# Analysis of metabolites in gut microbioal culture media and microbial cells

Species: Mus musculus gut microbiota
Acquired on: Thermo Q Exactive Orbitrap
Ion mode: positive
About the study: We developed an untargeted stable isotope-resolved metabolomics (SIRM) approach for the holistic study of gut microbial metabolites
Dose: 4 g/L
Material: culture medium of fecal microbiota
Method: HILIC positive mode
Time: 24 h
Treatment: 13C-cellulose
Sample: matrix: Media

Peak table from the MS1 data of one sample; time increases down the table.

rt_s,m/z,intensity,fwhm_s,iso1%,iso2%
236,251.1135,2.9e6,10,-,-
236,150.0493,2.7e6,7,-,-
236,292.0237,2.4e6,9,-,-
236,203.1389,2.2e6,16,-,-
236,300.1549,1.5e6,10,-,-
236,442.3154,1.4e6,7,-,-
236,275.0690,1.3e6,9,-,-
236,190.0496,1.3e6,6,-,-
236,209.1282,1.3e6,23,-,-
236,334.2804,1.3e6,7,-,-
236,259.1647,1.3e6,7,-,-
236,130.0322,1.2e6,7,-,-
236,609.3269,1.1e6,7,-,-
236,412.2353,1.0e6,6,-,-
236,330.1653,9.3e5,13,-,-
236,174.0219,9.3e5,7,-,-
236,625.3219,7.7e5,7,-,-
236,323.1596,7.6e5,9,-,-
236,288.1548,6.4e5,13,-,-
236,248.9816,6.3e5,7,-,-
236,74.0607,6.0e5,14,-,-
236,251.0479,5.1e5,6,-,-
237,217.0098,3.3e6,9,-,-
237,449.2054,3.0e6,13,24,-
237,148.0425,2.6e6,33,11,-
237,189.1232,2.3e6,16,-,-
237,224.0407,2.0e6,6,-,-
237,192.1347,1.9e6,9,-,-
237,191.1314,1.4e6,7,-,-
237,383.1918,1.3e6,9,-,-
237,213.0695,1.1e6,6,-,-
237,309.0862,1.0e6,6,-,-
237,357.2124,1.0e6,14,-,-
237,185.0708,8.1e5,7,-,-
237,192.0689,8.0e5,9,-,-
237,312.1911,7.4e5,9,-,-
237,235.1436,6.8e5,7,-,-
237,315.1447,6.8e5,7,-,-
237,132.0964,6.0e5,6,-,-
237,163.0615,5.7e5,16,-,-
237,269.0586,5.3e5,7,-,-
237,95.0608,5.1e5,6,-,-
237,247.0563,4.7e5,11,-,-
239,150.1124,3.4e6,9,-,-
239,184.1079,2.8e6,7,-,-
239,164.0649,1.3e6,10,-,-
239,198.1552,9.2e5,9,-,-
239,348.1579,8.7e5,10,-,-
239,197.0378,7.1e5,10,-,-
239,221.0322,6.6e5,9,-,-
239,228.0178,6.2e5,7,-,-
239,222.0797,5.9e5,6,-,-
239,184.0425,4.4e5,10,-,-
240,173.0378,2.8e6,10,-,-
240,350.1703,2.3e6,11,18,-
240,187.1075,2.2e6,23,-,-
240,320.1809,1.8e6,10,-,-
240,175.0446,1.4e6,9,-,-
240,219.1241,1.4e6,11,-,-
240,173.0920,1.1e6,14,-,-
240,369.1761,8.6e5,11,-,-
240,194.0922,8.4e5,7,-,-
240,258.1444,7.5e5,14,-,-
240,200.0373,7.4e5,9,-,-
240,190.0860,7.0e5,9,-,-
240,252.0627,4.9e5,6,-,-
242,199.9866,4.4e6,9,-,-
242,265.2381,2.9e6,9,-,-
242,167.0814,2.5e6,16,-,-
242,283.2486,2.4e6,9,-,-
242,151.9833,2.0e6,9,-,-
242,186.0759,1.9e6,16,-,-
242,301.2591,1.4e6,9,-,-
242,319.2696,1.4e6,10,-,-
242,271.1070,1.4e6,11,-,-
242,444.2438,1.1e6,10,-,-
242,366.1764,9.6e5,9,-,-
242,247.0743,8.8e5,9,-,-
242,288.1007,8.1e5,14,-,-
242,282.2453,7.2e5,7,-,-
242,201.9824,6.7e5,6,-,-
242,534.2656,6.6e5,10,-,-
242,286.0850,6.0e5,30,-,-
242,258.1232,5.9e5,9,-,-
242,215.0483,5.7e5,9,-,-
242,216.0858,5.2e5,11,-,-
242,300.2556,5.2e5,7,-,-
242,110.9394,5.1e5,10,-,-
242,306.1444,5.1e5,7,-,-
242,287.1595,4.8e5,11,-,-
242,542.2601,4.7e5,7,-,-
242,182.9601,4.5e5,6,-,-
243,199.0533,4.6e6,9,-,-
243,272.1599,3.8e6,10,14,-
243,160.0967,3.6e6,10,-,-
243,202.0530,3.5e6,9,-,-
243,269.1603,3.4e6,11,17,-
243,211.1187,3.4e6,9,12,-
243,260.1024,3.3e6,9,-,-
243,124.0394,3.1e6,9,-,-
243,286.1392,3.0e6,10,-,-
243,144.1018,2.8e6,10,-,-
243,219.0254,2.6e6,10,-,-
243,526.1954,2.5e6,14,21,-
243,245.0587,2.5e6,10,-,-
243,241.1291,2.3e6,9,-,-
243,276.1549,2.2e6,9,-,-
243,185.0378,2.2e6,9,-,-
243,253.1178,2.2e6,9,-,-
243,475.2210,2.2e6,9,23,-
243,223.1111,2.0e6,11,25,25
243,172.0966,2.0e6,17,-,-
243,60.0453,1.8e6,11,-,-
243,233.0409,1.7e6,9,-,-
243,138.0549,1.6e6,9,-,-
243,456.2081,1.6e6,9,25,-
243,295.1395,1.6e6,9,-,-
243,450.3639,1.5e6,10,-,-
243,224.1390,1.5e6,11,-,-
243,322.0230,1.5e6,9,-,-
243,245.1491,1.4e6,9,-,-
243,171.0221,1.3e6,7,-,-
243,238.1071,1.3e6,16,-,-
243,472.2431,1.2e6,10,-,-
243,306.1652,1.2e6,9,-,-
243,142.0862,1.2e6,13,-,-
243,231.0796,1.2e6,14,-,-
243,119.0163,1.1e6,9,-,-
243,162.1034,1.0e6,10,-,-
243,132.0965,9.7e5,9,-,-
243,264.2347,9.7e5,7,-,-
243,168.0654,9.5e5,11,-,-
243,321.2011,9.2e5,9,-,-
243,217.1180,9.1e5,21,-,-
243,263.1020,8.8e5,9,-,-
243,311.0183,8.8e5,7,-,-
243,261.9690,8.3e5,6,-,-
243,154.0609,8.2e5,7,-,-
243,196.0966,7.9e5,19,-,-
243,228.0796,7.8e5,7,-,-
243,283.1397,7.5e5,10,-,-
243,210.0871,7.3e5,10,-,-
243,163.0527,7.1e5,20,-,-
243,112.0759,7.0e5,49,-,-
243,405.2624,7.0e5,10,-,-
243,357.1759,6.9e5,11,-,-
243,316.1496,6.9e5,10,-,-
243,336.2960,6.8e5,9,-,-
243,192.0651,6.7e5,6,-,-
243,287.0689,6.6e5,7,-,-
243,374.1618,6.4e5,9,-,-
243,70.0659,6.3e5,6,-,-
243,318.2663,6.1e5,7,-,-
243,206.0806,5.6e5,9,-,-
243,284.1235,5.4e5,10,-,-
243,620.2730,5.4e5,11,-,-
243,206.0922,5.4e5,7,-,-
243,218.1385,5.4e5,16,-,-
243,73.0485,5.3e5,10,-,-
243,188.0374,5.2e5,23,-,-
243,303.1909,5.2e5,6,-,-
243,243.1171,5.2e5,7,-,-
243,121.0398,5.1e5,6,-,-
243,254.1130,4.9e5,17,-,-
243,239.1023,4.8e5,11,-,-
243,499.2212,4.7e5,6,-,-
243,259.0744,4.7e5,6,-,-
243,271.0236,4.6e5,9,-,-
243,302.1703,4.6e5,13,-,-
243,89.0061,4.5e5,7,-,-
243,340.1497,4.5e5,6,-,-
243,457.2645,4.4e5,6,-,-
243,294.1441,4.3e5,11,-,-
245,237.1229,4.1e6,11,15,-
245,72.0451,3.8e6,9,-,-
245,205.0639,3.7e6,9,-,-
245,160.0425,3.4e6,16,15,19
245,246.1444,2.6e6,10,-,-
245,347.1919,1.6e6,13,-,-
245,182.0810,1.5e6,29,-,-
245,243.1335,1.5e6,20,-,-
245,306.2016,1.3e6,9,-,-
245,260.1601,1.1e6,10,-,-
245,74.0518,1.1e6,10,-,-
245,279.1334,9.8e5,10,-,-
245,333.1470,7.8e5,9,-,-
245,340.1859,7.1e5,10,-,-
245,156.0476,7.0e5,9,-,-
245,62.0519,7.0e5,9,-,-
245,241.1180,6.9e5,19,-,-
245,238.1467,5.9e5,6,-,-
245,274.1392,5.8e5,10,-,-
245,242.0334,5.8e5,7,-,-
245,449.3603,5.2e5,9,-,-
245,262.0850,5.0e5,11,-,-
245,100.0219,4.9e5,6,-,-
245,159.0221,4.6e5,14,-,-
245,217.1005,4.4e5,9,-,-
245,193.1173,4.4e5,10,-,-
246,153.0657,3.4e6,21,-,-
